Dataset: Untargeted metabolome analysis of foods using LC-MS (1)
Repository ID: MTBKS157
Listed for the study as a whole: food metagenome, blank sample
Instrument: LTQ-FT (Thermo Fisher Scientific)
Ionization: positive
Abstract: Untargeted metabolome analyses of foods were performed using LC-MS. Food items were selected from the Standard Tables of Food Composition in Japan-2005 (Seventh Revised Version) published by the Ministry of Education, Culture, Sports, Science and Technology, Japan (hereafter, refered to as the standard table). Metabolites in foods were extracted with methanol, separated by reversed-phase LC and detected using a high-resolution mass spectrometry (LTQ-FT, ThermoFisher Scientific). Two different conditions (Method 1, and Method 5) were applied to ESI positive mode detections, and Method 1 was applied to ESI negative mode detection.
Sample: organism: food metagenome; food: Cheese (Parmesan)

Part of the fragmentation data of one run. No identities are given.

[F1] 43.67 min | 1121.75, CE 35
big peaks (> 30 %) | 990.21	1079.26	1080.19	1105.91

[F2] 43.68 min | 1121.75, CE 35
big peaks (> 30 %) | 1063.72	1089.44

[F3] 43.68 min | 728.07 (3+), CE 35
big peaks (> 30 %) | 624.30	801.26	857.62	935.58	936.23	1009.44	1971.34
mid-size peaks (5–30 %) | 313.30	469.44	509.35	510.03	564.48	565.87	566.54	582.47	618.76	623.02	663.90	667.69	673.42	687.68	717.08	802.11	809.92	810.60	849.40	858.25	927.37	938.68	1010.32	1052.65	1973.09	1973.83	1984.54	1998.00	1998.99

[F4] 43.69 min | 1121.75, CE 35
big peaks (> 30 %) | 1020.26	1058.51	1095.71

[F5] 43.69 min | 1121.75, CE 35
big peaks (> 30 %) | 1034.48	1035.21	1051.39	1093.57

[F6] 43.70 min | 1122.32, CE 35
big peaks (> 30 %) | 889.75

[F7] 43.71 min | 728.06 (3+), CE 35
big peaks (> 30 %) | 624.36	857.76	935.91	1983.71
mid-size peaks (5–30 %) | 469.42	509.48	566.06	582.57	618.55	623.20	664.00	673.44	687.44	712.88	716.83	801.26	809.59	810.56	858.59	927.03	936.70	1009.11	1009.75	1052.62	1791.68	1926.70	1977.51
small peaks (≤ 5 %) | 313.18	460.06	1053.66

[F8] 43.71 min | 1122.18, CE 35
big peaks (> 30 %) | 887.60	1034.68	1089.23

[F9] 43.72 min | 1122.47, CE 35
big peaks (> 30 %) | 1022.16	1040.57	1058.68

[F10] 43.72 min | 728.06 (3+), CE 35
big peaks (> 30 %) | 624.26	857.75	935.82
mid-size peaks (5–30 %) | 313.26	469.41	509.46	566.08	582.46	618.53	663.96	667.51	673.27	687.52	713.03	716.70	801.23	809.84	927.08	1009.15	1009.77	1052.62	1937.31	1984.38	1994.32
small peaks (≤ 5 %) | 623.21	792.57

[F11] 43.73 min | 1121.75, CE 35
big peaks (> 30 %) | 1035.05	1079.54	1094.43

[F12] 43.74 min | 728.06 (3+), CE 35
big peaks (> 30 %) | 624.36	857.77	935.89
mid-size peaks (5–30 %) | 469.39	509.42	565.94	566.57	582.41	623.11	663.99	673.38	687.66	801.27	809.87	810.51	858.61	927.15	936.73	1009.07	1009.69	1052.74	1919.32	1935.06	1964.84	1968.68
small peaks (≤ 5 %) | 313.32	618.61	713.04	1053.73

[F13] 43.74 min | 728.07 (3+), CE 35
big peaks (> 30 %) | 624.26	935.82
mid-size peaks (5–30 %) | 469.32	509.33	565.95	582.53	618.66	623.06	664.02	673.35	687.40	712.94	716.87	801.26	809.89	857.59	858.22	927.24	1009.27	1052.61	1987.35
small peaks (≤ 5 %) | 667.62	792.63

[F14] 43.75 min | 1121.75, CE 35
big peaks (> 30 %) | 969.93	1058.99	1095.60

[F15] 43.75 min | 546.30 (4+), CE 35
big peaks (> 30 %) | 469.28	496.84	534.57	557.31	566.67	582.47	624.29	744.69
mid-size peaks (5–30 %) | 458.79	470.28	491.21	509.52	519.57	525.12	528.93	560.63	583.47	618.74	623.04	667.61	673.41	687.63	695.42	736.16	792.66	800.92	1892.12	1966.82	1971.34	1972.11	1974.66	1975.73	1981.08	1986.44	1995.16	1999.67

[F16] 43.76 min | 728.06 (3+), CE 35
big peaks (> 30 %) | 624.27	935.86
mid-size peaks (5–30 %) | 313.17	469.38	509.38	565.92	582.43	623.08	663.95	667.61	673.30	687.50	801.02	809.84	857.59	858.21	927.20	1009.34	1052.66	1906.15	1912.81	1931.62	1973.90
small peaks (≤ 5 %) | 618.53	716.77	792.44	801.77

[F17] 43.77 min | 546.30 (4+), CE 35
big peaks (> 30 %) | 469.38	534.60	557.21	566.44	582.43	744.69
mid-size peaks (5–30 %) | 458.74	470.28	491.01	496.70	509.41	519.64	525.27	528.81	583.51	618.56	623.08	624.36	667.65	673.46	687.68	695.60	736.15	792.45	801.00	801.65	1952.04	1981.29	1987.87	1990.76	1997.66	1999.78
small peaks (≤ 5 %) | 481.74	551.29	572.33	1991.67

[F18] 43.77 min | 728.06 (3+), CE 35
big peaks (> 30 %) | 624.43	857.84	935.87
mid-size peaks (5–30 %) | 313.19	469.33	509.44	564.40	565.86	566.58	582.43	618.84	623.12	663.93	667.48	673.40	687.74	717.02	801.15	802.02	809.83	810.67	858.59	927.62	936.67	1009.43	1010.23	1942.52	1978.36
small peaks (≤ 5 %) | 510.09	713.78	938.62	1052.64

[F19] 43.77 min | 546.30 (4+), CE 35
big peaks (> 30 %) | 469.37	534.49	557.17	582.46	744.59
mid-size peaks (5–30 %) | 458.79	490.96	496.80	509.36	519.60	525.16	528.67	537.85	551.35	565.87	566.54	572.24	583.51	618.57	623.06	624.23	667.63	673.24	687.55	695.63	736.06	792.62	801.23	809.69	1886.10	1969.60	1976.18	1986.65	1998.60	1999.84
small peaks (≤ 5 %) | 1941.59

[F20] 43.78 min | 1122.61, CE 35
big peaks (> 30 %) | 956.11	1058.69

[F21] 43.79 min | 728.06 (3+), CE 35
big peaks (> 30 %) | 624.43	857.82	935.91
mid-size peaks (5–30 %) | 469.34	509.53	565.87	566.58	582.48	618.61	664.08	673.24	687.46	688.18	713.39	801.25	809.84	810.74	858.61	927.81	936.80	959.42	1009.46	1010.19	1052.64	1921.61	1949.01	1951.20	1984.96	1988.26	1994.47
small peaks (≤ 5 %) | 667.50	792.53	1900.49	1940.23	1974.23	1976.43

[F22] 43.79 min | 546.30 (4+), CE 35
big peaks (> 30 %) | 469.31	534.54	557.24	566.42	582.48	624.38	744.70	1945.33
mid-size peaks (5–30 %) | 458.66	470.41	490.97	496.89	519.59	525.22	528.68	535.29	551.34	583.47	618.56	623.02	667.64	673.29	687.64	695.61	792.69	801.20	1863.85	1870.19	1955.02	1962.24	1977.85	1987.95	1990.37	1992.30
small peaks (≤ 5 %) | 572.45	735.97

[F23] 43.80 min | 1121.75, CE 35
big peaks (> 30 %) | 1904.18	1911.76	1922.78	1924.54	1926.28	1984.05	1990.26	1992.20	1998.78
mid-size peaks (5–30 %) | 1767.22	1785.49	1831.53	1847.90	1864.69	1893.72	1896.97	1920.50	1925.36	1933.13	1943.06	1947.85	1959.23	1960.30	1961.47	1966.72	1967.58	1971.27	1973.81	1976.39	1977.76	1986.22	1993.43	1994.61	1995.89	1997.15	1999.70

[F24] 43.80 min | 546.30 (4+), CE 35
big peaks (> 30 %) | 469.38	534.49	557.32	566.46	582.48	744.46	1960.23	1979.82	1986.38
mid-size peaks (5–30 %) | 496.74	519.51	525.21	528.75	551.27	560.56	583.48	618.62	623.18	624.26	673.33	687.59	695.61	736.21	745.08	801.19	1936.98	1945.93	1964.88	1971.79	1978.34	1979.12	1985.70	1990.44	1991.10	1993.87	1998.59

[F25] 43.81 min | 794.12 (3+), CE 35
big peaks (> 30 %) | 1025.81	1995.49
mid-size peaks (5–30 %) | 684.41	711.98	717.99	782.63	828.73	878.08	927.49	977.34	1026.81	1076.44	1838.94	1885.80	1936.85	1944.69	1948.68	1954.75	1965.03	1966.59	1970.70	1972.54	1973.49	1978.10	1983.27	1993.52	1996.82	1998.95
small peaks (≤ 5 %) | 1968.39	1982.64	1984.40

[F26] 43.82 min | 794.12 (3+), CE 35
big peaks (> 30 %) | 1025.86
mid-size peaks (5–30 %) | 684.28	711.92	717.98	828.58	829.18	878.22	927.74	1076.39	1770.92	1925.40	1956.96	1964.67	1970.35	1971.37	1972.30	1975.53	1977.99	1979.68	1980.92	1982.51	1983.40	1987.74	1988.86	1993.92	1995.06	1996.26	1998.27
small peaks (≤ 5 %) | 782.43	1806.42	1921.95	1928.50	1938.67	1991.28

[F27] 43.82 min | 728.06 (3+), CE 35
big peaks (> 30 %) | 624.38	857.78	935.91	1984.25	1992.42
mid-size peaks (5–30 %) | 469.33	509.40	566.16	582.42	623.24	673.26	674.01	687.79	713.18	716.76	801.41	809.86	810.77	858.59	927.90	936.81	1009.41	1867.90	1925.27	1951.79	1957.13	1961.88	1964.01	1965.65	1966.74	1974.37	1980.20	1981.64	1982.28	1987.75	1989.12

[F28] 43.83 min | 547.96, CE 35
big peaks (> 30 %) | 267.16	295.12	535.13
mid-size peaks (5–30 %) | 296.00	349.07	394.18	395.08	437.23	465.24	469.34	470.41	497.32	520.05	525.79	529.08	535.82
small peaks (≤ 5 %) | 471.44	491.64	502.57	510.10	541.06

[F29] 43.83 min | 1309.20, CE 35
big peaks (> 30 %) | 1033.48	1058.65	1095.52	1119.81	1120.61	1157.98	1193.87	1237.91	1254.42	1255.29	1275.58	1278.66	1292.67
mid-size peaks (5–30 %) | 919.68	922.10	941.55	993.61	1020.13	1045.96	1085.04	1085.74	1090.90	1111.31	1113.52	1121.59	1127.93	1144.80	1160.53	1217.45	1229.26	1238.79	1269.95	1273.59	1274.47	1287.21	1293.58

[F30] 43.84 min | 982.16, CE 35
big peaks (> 30 %) | 1944.89	1966.06	1969.84	1982.80	1987.67	1996.98	1999.89
mid-size peaks (5–30 %) | 1275.12	1739.36	1856.10	1876.33	1882.09	1894.43	1903.41	1908.76	1916.88	1932.58	1934.08	1942.09	1948.50	1954.67	1956.98	1966.82	1968.12	1971.67	1974.86	1976.68	1977.64	1979.48	1983.46	1984.55	1985.94	1986.76	1989.00	1992.82	1998.25

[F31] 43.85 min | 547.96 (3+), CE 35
big peaks (> 30 %) | 674.59
mid-size peaks (5–30 %) | 295.10	589.59	624.94	625.58
small peaks (≤ 5 %) | 267.10

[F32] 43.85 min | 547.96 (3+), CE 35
big peaks (> 30 %) | 674.65
mid-size peaks (5–30 %) | 295.06	589.61	625.01	625.65	675.48
small peaks (≤ 5 %) | 267.11

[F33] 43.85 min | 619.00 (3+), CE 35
big peaks (> 30 %) | 696.10	731.63	781.16
mid-size peaks (5–30 %) | 295.05	465.27
small peaks (≤ 5 %) | 394.10

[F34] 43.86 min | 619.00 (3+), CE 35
big peaks (> 30 %) | 696.17	731.73	780.99	781.63
mid-size peaks (5–30 %) | 267.20	295.09	394.09	437.20	465.22
small peaks (≤ 5 %) | 697.16

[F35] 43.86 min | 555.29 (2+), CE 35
big peaks (> 30 %) | 621.44	865.53
mid-size peaks (5–30 %) | 245.12	481.85	489.29	522.47	866.62

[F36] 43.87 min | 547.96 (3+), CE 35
big peaks (> 30 %) | 674.63
mid-size peaks (5–30 %) | 267.13	295.07	589.60	625.14	748.22

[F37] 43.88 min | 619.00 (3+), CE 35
big peaks (> 30 %) | 696.15	781.23
mid-size peaks (5–30 %) | 295.01	465.08	731.49	732.16	782.18
small peaks (≤ 5 %) | 267.15	394.13	697.13

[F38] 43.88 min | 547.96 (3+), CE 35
big peaks (> 30 %) | 674.62
mid-size peaks (5–30 %) | 295.05	589.46	624.98	625.67	675.49
small peaks (≤ 5 %) | 267.11	590.06	748.21

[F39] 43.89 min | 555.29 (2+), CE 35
big peaks (> 30 %) | 621.46	865.55
mid-size peaks (5–30 %) | 245.16	481.85	489.26	522.44	866.61

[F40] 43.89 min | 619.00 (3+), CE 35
big peaks (> 30 %) | 696.10	731.69	781.12
mid-size peaks (5–30 %) | 295.07	394.19	465.26
small peaks (≤ 5 %) | 267.15
